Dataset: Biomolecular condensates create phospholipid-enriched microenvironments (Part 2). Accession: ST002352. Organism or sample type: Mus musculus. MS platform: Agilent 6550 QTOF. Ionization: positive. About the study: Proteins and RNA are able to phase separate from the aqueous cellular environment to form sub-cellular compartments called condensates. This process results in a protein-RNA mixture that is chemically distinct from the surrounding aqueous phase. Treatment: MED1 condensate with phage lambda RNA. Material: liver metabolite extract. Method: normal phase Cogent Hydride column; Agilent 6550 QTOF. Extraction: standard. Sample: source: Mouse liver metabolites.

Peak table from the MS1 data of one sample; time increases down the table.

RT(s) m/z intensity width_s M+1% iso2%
73 531.3 4.6e4 4 - -
73 388.3 3.6e4 6 - -
73 223.2 3.4e4 43 - -
73 458.3 2.7e4 5 - -
73 295.3 2.6e4 23 - -
73 399.3 2.3e4 5 - -
73 419.3 2.1e4 43 - -
73 482.4 1.9e4 29 - -
73 207.1 1.5e4 44 - -
73 405.3 1.3e4 4 - -
73 155.1 1.2e4 42 - -
73 221.2 1.1e4 11 - -
73 177.1 1.1e4 38 - -
73 247.2 9.8e3 12 - -
73 188.1 9.5e3 15 - -
73 249.2 9.0e3 6 - -
74 330.3 5.0e4 42 - -
74 370.3 4.2e4 44 - -
74 346.3 4.2e4 19 23 28
74 209.2 4.1e4 42 - -
74 309.1 4.0e4 7 - -
74 360.3 3.9e4 8 - -
74 383.4 3.9e4 6 - -
74 181.1 3.9e4 4 - -
74 239.2 3.8e4 42 - -
74 344.3 3.8e4 7 - -
74 372.3 3.6e4 41 - -
74 260.2 3.6e4 42 - -
74 211.1 3.6e4 42 - -
74 358.3 3.5e4 10 - -
74 287.2 3.3e4 42 - -
74 97.1 3.2e4 42 - -
74 386.3 3.1e4 28 - -
74 416.2 3.1e4 42 - -
74 318.2 3.1e4 40 - -
74 272.2 3.0e4 7 - -
74 111.0 3.0e4 42 - -
74 237.2 3.0e4 42 - -
74 258.2 2.9e4 42 - -
74 329.1 2.9e4 5 - -
